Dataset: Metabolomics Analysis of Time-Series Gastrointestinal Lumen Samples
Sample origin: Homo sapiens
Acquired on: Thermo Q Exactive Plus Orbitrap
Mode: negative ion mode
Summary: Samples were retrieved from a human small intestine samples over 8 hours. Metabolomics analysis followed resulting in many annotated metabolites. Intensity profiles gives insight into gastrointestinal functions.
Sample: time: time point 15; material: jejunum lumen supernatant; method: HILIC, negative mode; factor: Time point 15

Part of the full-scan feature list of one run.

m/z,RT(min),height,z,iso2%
232.9301,6.48,1.3e5,-,-
384.1684,6.48,9.8e4,1,38
112.9840,6.49,3.6e5,-,-
116.9269,6.49,2.9e5,-,-
329.0634,6.49,1.3e5,1,-
530.2779,6.49,1.3e5,1,-
339.0918,6.49,1.1e5,1,-
217.0341,6.49,8.9e4,-,-
215.0316,6.49,7.8e4,-,-
331.0670,6.49,7.2e4,-,-
140.9845,6.49,1.1e5,-,-
182.0266,6.50,1.7e5,1,-
311.0695,6.51,4.0e5,1,5
467.2633,6.51,1.4e5,1,-
210.0760,6.51,1.1e5,-,-
555.1704,6.51,1.1e5,1,-
356.1740,6.51,1.0e5,2,-
295.1111,6.52,7.8e4,1,-
165.0178,6.53,8.2e4,-,-
627.1851,6.53,8.6e4,-,-
61.9868,6.53,1.9e5,-,-
462.1757,6.53,9.0e4,1,-
295.0514,6.54,2.1e5,-,-
297.0483,6.54,7.9e4,-,-
314.2076,6.55,8.6e4,-,-
334.1220,6.55,1.4e5,1,-
575.1789,6.55,9.0e4,1,-
381.0485,6.57,3.3e5,1,-
100.9320,6.57,3.1e5,-,-
553.3002,6.57,1.0e5,1,-
443.1545,6.57,7.3e4,1,-
183.0146,6.57,8.7e4,-,-
363.0797,6.58,4.6e5,1,2
549.1460,6.58,4.3e5,1,-
215.0409,6.58,1.0e5,-,-
302.1500,6.58,5.3e5,1,-
61.9868,6.58,1.9e5,-,-
484.1935,6.58,1.0e5,1,-
129.0177,6.59,9.1e4,-,-
115.9191,6.59,1.6e5,-,-
565.3002,6.60,1.6e5,1,-
481.2429,6.60,1.5e5,-,-
61.9868,6.61,2.0e5,-,-
116.9269,6.61,3.2e5,-,-
112.9840,6.62,3.9e5,-,-
496.2668,6.62,8.0e4,1,-
193.0353,6.62,1.1e5,-,-
100.9320,6.62,3.1e5,-,-
116.9269,6.64,3.5e5,-,-
611.3786,6.64,2.5e5,1,8
189.0292,6.64,1.3e5,-,-
253.0707,6.64,9.1e4,-,-
599.3189,6.64,3.5e5,1,5
574.3231,6.64,1.6e5,1,5
191.0184,6.64,9.6e4,-,-
140.9845,6.64,9.2e4,-,-
266.0886,6.65,2.6e5,1,-
142.0242,6.65,6.0e5,1,1
97.0027,6.66,2.4e5,-,-
229.0334,6.66,1.8e5,-,-
144.9219,6.66,1.1e5,-,-
566.1359,6.66,8.6e4,1,-
291.0322,6.66,8.4e4,-,-
296.0238,6.66,7.8e4,-,-
140.0086,6.66,4.4e5,1,-
396.0919,6.66,1.6e5,-,-
235.0713,6.66,1.3e5,1,-
345.9720,6.66,9.6e4,-,-
597.3032,6.66,9.3e4,1,-
116.9269,6.67,3.3e5,-,-
116.9269,6.68,3.6e5,-,-
462.1756,6.68,2.2e5,1,6
371.0738,6.68,1.2e5,1,34
75.0072,6.68,7.1e4,-,-
229.0706,6.68,2.5e5,1,-
493.1455,6.68,7.5e4,1,-
395.0614,6.69,1.5e5,-,-
571.2874,6.71,2.2e5,1,-
314.2076,6.71,2.1e5,1,-
411.2601,6.71,1.4e5,1,-
350.1841,6.71,1.1e5,1,33
387.0710,6.71,2.8e5,1,-
61.9868,6.71,1.9e5,-,-
112.9840,6.72,4.1e5,-,-
227.1026,6.72,1.9e5,1,-
509.2377,6.72,7.5e4,1,-
363.1638,6.72,3.1e5,2,-
567.3161,6.72,7.2e4,1,-
201.0868,6.73,1.4e5,1,-
159.0284,6.74,1.6e5,1,-
259.0748,6.74,1.5e5,1,-
378.2022,6.74,1.3e5,1,-
162.8376,6.74,2.7e5,-,-
213.0392,6.74,7.8e4,-,-
112.9840,6.75,4.2e5,-,-
116.9269,6.75,3.4e5,-,-
139.0246,6.75,2.5e5,-,-
61.9868,6.75,1.8e5,-,-
494.3110,6.76,2.4e5,1,-
300.1918,6.76,2.2e5,1,-
65.0130,6.77,1.3e5,-,-
183.0146,6.78,3.3e5,1,-
327.1339,6.78,1.3e5,-,-
61.9868,6.79,1.9e5,-,-
448.1599,6.79,1.5e5,1,-
265.1316,6.79,1.2e5,1,33
112.9840,6.79,3.9e5,-,-
160.8405,6.79,3.8e5,-,-
261.1269,6.79,1.1e5,-,-
173.0028,6.79,7.6e4,-,-
578.3182,6.80,8.8e4,1,-
213.8785,6.81,1.2e5,-,-
315.8322,6.81,8.8e4,-,-
261.8915,6.81,1.5e5,-,-
169.8326,6.81,1.3e5,-,-
299.8651,6.81,9.8e4,-,-
263.8886,6.81,9.7e4,-,-
239.9896,6.81,7.9e4,-,-
205.8384,6.82,5.2e5,-,-
221.9017,6.82,4.2e5,-,-
207.8355,6.82,4.2e5,-,-
515.1180,6.82,3.1e5,1,-
193.8142,6.82,2.1e5,-,-
485.1651,6.82,1.8e5,-,-
219.8442,6.82,1.7e5,-,-
256.8210,6.82,1.6e5,-,-
177.9116,6.82,1.6e5,-,-
258.8180,6.82,1.5e5,1,28
289.0558,6.82,1.5e5,-,-
209.8326,6.82,1.4e5,-,-
253.8259,6.82,1.4e5,-,-
223.8989,6.82,1.2e5,-,-
172.8410,6.82,1.2e5,-,-
660.3411,6.82,1.2e5,1,-
179.8391,6.82,1.2e5,-,-
167.8353,6.82,1.1e5,-,-
125.8715,6.82,1.1e5,-,-
152.8822,6.82,1.1e5,-,-
174.8381,6.82,1.0e5,-,-
181.8361,6.82,1.0e5,-,-
221.8412,6.82,9.8e4,-,-
297.8680,6.82,9.7e4,-,-
150.8851,6.82,9.5e4,-,-
123.9005,6.82,8.8e4,-,-
261.8123,6.82,8.3e4,-,-
116.0023,6.82,7.8e4,-,-
337.0919,6.83,6.1e5,1,-
191.0548,6.83,5.9e5,-,-
153.8670,6.83,5.2e5,-,-
134.8635,6.83,4.6e5,-,-
155.8641,6.83,3.2e5,-,-
70.9445,6.83,3.1e5,-,-
353.0869,6.83,3.0e5,1,-
402.1208,6.83,2.5e5,1,26
448.3054,6.83,2.4e5,1,-
403.0785,6.83,2.2e5,1,35
465.3036,6.83,2.2e5,1,-
271.0815,6.83,2.1e5,1,-
511.2902,6.83,2.0e5,1,-
366.0817,6.83,2.0e5,-,-
493.1455,6.83,2.0e5,-,-
96.9205,6.83,1.5e5,-,-
545.2508,6.83,1.3e5,-,-
366.1445,6.83,1.0e5,1,-
509.2393,6.83,9.1e4,-,-
195.0497,6.83,9.0e4,-,-
395.0969,6.83,8.2e4,-,-
433.1126,6.83,8.1e4,-,-
487.1232,6.83,7.9e4,1,-
500.2769,6.83,7.7e4,-,-
237.0394,6.83,7.6e4,-,-
108.9004,6.83,7.1e4,-,-
210.9301,6.84,4.9e5,-,-
162.8408,6.84,4.1e5,1,-
509.2739,6.84,3.7e5,1,-
72.9415,6.84,2.4e5,-,-
161.8408,6.84,2.1e5,1,60
166.8345,6.84,1.8e5,-,-
286.9109,6.84,1.7e5,-,-
159.8436,6.84,1.4e5,-,-
96.9680,6.84,1.1e5,-,-
368.0957,6.84,9.5e4,-,-
209.9330,6.84,9.4e4,-,-
212.9263,6.84,7.4e4,-,-
82.9703,6.84,7.3e4,-,-
172.9565,6.85,1.5e5,-,-
236.9285,6.85,1.1e5,-,-
135.8932,6.85,9.3e4,-,-
194.9045,6.85,9.2e4,-,-
236.0778,6.85,1.4e5,-,-
330.9179,6.85,1.1e5,1,41
132.9219,6.87,9.2e4,-,-
329.1263,6.88,1.5e5,1,32
198.9530,6.88,1.0e5,-,-
80.9733,6.88,5.0e5,1,51
82.9525,6.88,1.2e5,-,-
132.8663,6.88,2.5e5,-,-
254.0661,6.90,3.3e5,-,-
82.9526,6.90,1.8e5,-,-
312.9073,6.90,8.0e4,1,48
210.9300,6.91,4.8e5,-,-
286.9111,6.91,1.4e5,-,-
209.9329,6.91,8.7e4,-,-
139.0244,6.91,7.1e4,-,-
153.8670,6.91,5.9e5,-,-
155.8641,6.91,3.8e5,-,-
164.8379,6.91,3.4e5,-,-
166.8343,6.91,1.8e5,-,-
173.0440,6.91,1.6e5,-,-
503.1909,6.91,1.5e5,1,-
195.0497,6.91,1.1e5,-,-
507.1609,6.91,9.8e4,1,-
212.9261,6.91,9.8e4,-,-
288.9074,6.91,9.1e4,-,-
96.9585,6.91,8.7e4,-,-
168.8307,6.91,7.6e4,-,-
307.0285,6.91,7.4e4,-,-
337.0919,6.92,3.7e5,1,-
495.2222,6.92,1.8e5,1,-
96.9205,6.92,1.4e5,-,-
403.0786,6.92,1.3e5,-,-
366.0817,6.92,1.2e5,-,-
487.1232,6.92,8.7e4,1,-
370.1527,6.92,7.6e4,-,-
395.0969,6.92,7.3e4,-,-
89.0228,6.92,3.5e5,-,-
219.8442,6.92,2.5e5,-,-
253.8258,6.92,2.0e5,-,-
221.8412,6.92,1.6e5,-,-
169.8326,6.92,1.4e5,-,-
525.2690,6.92,1.2e5,1,-
167.8353,6.92,1.2e5,-,-
391.1971,6.92,1.2e5,1,-
439.0069,6.92,1.1e5,-,-
116.0023,6.92,1.0e5,-,-
330.2024,6.92,9.2e4,-,-
213.8785,6.92,9.0e4,-,-
152.8821,6.92,7.6e4,-,-
117.9994,6.92,7.5e4,-,-
448.1599,6.93,5.8e5,1,7
515.1179,6.93,2.4e5,1,-
158.8453,6.93,2.2e5,-,-
256.8210,6.93,2.2e5,-,-
364.1867,6.93,2.0e5,1,26
258.8180,6.93,2.0e5,1,37
136.8615,6.93,2.0e5,-,-
261.8122,6.93,1.7e5,-,-
170.8318,6.93,1.2e5,-,-
203.9959,6.93,1.1e5,-,-
400.1630,6.93,9.3e4,-,-
171.8299,6.93,8.8e4,-,-
168.8348,6.93,8.6e4,-,-
119.9059,6.93,8.5e4,-,-
403.1014,6.93,7.8e4,1,-
205.8384,6.94,5.8e5,-,-
207.8355,6.94,5.7e5,-,-
353.0867,6.94,4.4e5,1,-
136.8901,6.94,2.7e5,-,-
388.0793,6.94,2.7e5,1,29
271.0814,6.94,2.1e5,1,-
209.8325,6.94,1.7e5,-,-
177.9116,6.94,1.6e5,-,-
125.8715,6.94,1.4e5,-,-
504.2219,6.94,1.3e5,1,36
75.0072,6.94,1.3e5,-,-
289.0558,6.94,1.3e5,-,-
127.8686,6.94,7.8e4,-,-
221.9017,6.94,4.0e5,-,-
181.8361,6.94,1.8e5,-,-
179.8390,6.94,1.4e5,-,-
223.8989,6.94,1.4e5,-,-
174.8381,6.94,1.3e5,-,-
172.8410,6.94,1.3e5,-,-
150.8851,6.94,7.3e4,-,-
369.1766,6.95,2.5e5,1,-
405.1533,6.95,1.8e5,1,32
193.8143,6.95,3.1e5,-,-
371.0738,6.95,1.9e5,1,41
263.8885,6.96,1.4e5,-,-
297.8680,6.96,1.3e5,-,-
299.8650,6.96,1.2e5,-,-
123.9005,6.96,9.9e4,-,-
610.3580,6.97,2.0e5,1,-
261.8915,6.97,2.0e5,-,-
116.0238,6.97,9.2e4,-,-
342.1659,6.97,4.1e5,1,-
378.1425,6.97,2.0e5,1,29
255.1089,6.97,1.3e5,-,-
261.0403,6.97,1.2e5,-,-
439.1597,6.97,9.4e4,-,-
261.1234,6.97,8.5e4,-,-
139.0245,6.97,7.5e4,-,-
211.1317,6.98,4.1e5,1,-
298.1398,6.98,4.0e5,1,-
210.1253,6.98,1.2e5,-,-
415.2550,6.98,1.0e5,-,-
286.1142,6.98,9.6e4,-,-
138.0181,6.99,1.2e5,-,-
100.9320,7.00,4.0e5,-,-
116.9269,7.00,2.8e5,-,-
245.1133,7.00,1.8e5,1,-
300.1919,7.00,1.2e5,1,-
289.0920,7.00,1.1e5,1,-
336.1685,7.00,9.4e4,-,-
410.0611,7.00,8.5e4,-,-
173.0028,7.00,8.3e4,-,-
247.0813,7.00,7.5e4,-,-
414.1789,7.01,6.1e5,1,31
187.9405,7.01,4.0e5,-,-
357.2133,7.01,2.3e5,1,-
393.1896,7.01,1.3e5,-,-
232.9301,7.01,1.3e5,1,-
61.9868,7.01,1.2e5,-,-
191.0184,7.01,8.9e4,-,-
179.0547,7.01,7.6e4,-,-
172.1205,7.01,5.7e5,1,-
366.1788,7.01,3.6e5,1,32
269.0538,7.02,5.0e5,1,31
344.2179,7.02,9.6e4,1,-
309.0850,7.02,7.4e4,-,-
108.9004,7.02,2.3e5,-,-
115.9191,7.02,1.7e5,-,-
110.8973,7.02,1.4e5,-,-
102.9552,7.02,8.6e4,-,-
208.9334,7.03,1.3e5,-,-
233.0768,7.03,2.6e5,1,-
118.9291,7.03,2.2e5,-,-
143.0446,7.03,1.4e5,-,-
75.0072,7.03,1.4e5,-,-
172.9565,7.03,8.3e4,-,-
248.0321,7.03,7.8e4,1,-
286.8525,7.04,9.0e4,-,-
255.1089,7.05,1.6e5,1,-
129.9613,7.06,1.2e5,-,-
116.0238,7.07,1.1e5,-,-
380.8424,7.08,4.2e5,1,27
464.8034,7.08,2.2e5,1,39
296.8812,7.08,5.8e5,1,21
548.7649,7.08,1.8e5,1,46
632.7263,7.08,9.4e4,1,58
87.0072,7.09,8.3e4,1,-
212.9196,7.09,1.7e5,-,-
214.0475,7.12,3.0e5,1,8
247.1112,7.12,1.2e5,1,4
299.1368,7.12,7.5e4,1,-
601.3554,7.13,1.6e5,1,7
140.1485,7.14,4.6e5,1,-
165.0210,7.14,1.1e5,1,-
197.0653,7.14,3.1e5,1,-
118.9292,7.14,2.0e5,-,-
243.0612,7.14,1.9e5,1,-
237.0605,7.14,1.6e5,1,-
89.0228,7.15,5.9e5,-,-
182.0306,7.16,1.5e5,1,-
300.1919,7.16,7.5e4,1,-
102.9552,7.16,7.9e4,-,-
367.1022,7.17,4.6e5,1,-
187.0365,7.17,2.9e5,1,31
115.9191,7.17,2.0e5,-,-
116.9269,7.17,1.8e5,-,-
229.0707,7.17,9.0e4,1,-
337.0919,7.17,7.5e4,1,-
108.9004,7.17,7.3e4,-,-
160.0600,7.17,1.2e5,1,-
100.9320,7.18,3.6e5,-,-
215.0662,7.18,1.5e5,-,-
211.0712,7.18,1.1e5,-,-
486.2920,7.18,1.0e5,1,-
522.2686,7.18,7.2e4,1,34
138.0181,7.18,7.9e4,-,-
116.9269,7.19,2.8e5,-,-
439.1774,7.20,8.7e4,1,37
403.2008,7.20,7.7e4,1,-
162.8376,7.20,2.1e5,-,-
61.9869,7.20,1.9e5,-,-
227.1390,7.21,2.2e5,1,-
132.8663,7.21,4.4e5,-,-
123.9005,7.21,8.9e4,-,-
134.8636,7.22,3.2e5,-,-
102.9552,7.22,1.3e5,-,-
136.8615,7.22,1.3e5,-,-
82.9526,7.22,1.4e5,-,-
330.0279,7.22,1.1e5,1,-
185.0442,7.22,1.1e5,-,-
293.1498,7.22,7.5e4,1,-
116.9269,7.22,3.8e5,-,-
61.9868,7.22,2.1e5,-,-
138.0181,7.22,8.5e4,-,-
162.8376,7.23,3.3e5,-,-
410.0749,7.23,1.2e5,1,-
331.0791,7.23,1.1e5,1,34
162.8376,7.24,3.5e5,-,-
170.8318,7.24,1.5e5,1,-
168.8348,7.24,9.6e4,-,-
286.1763,7.24,8.1e4,-,-
116.9269,7.24,4.1e5,-,-
100.9320,7.24,4.0e5,-,-
525.1234,7.24,1.1e5,1,-
160.8405,7.25,3.7e5,1,-
164.8346,7.25,1.1e5,-,-
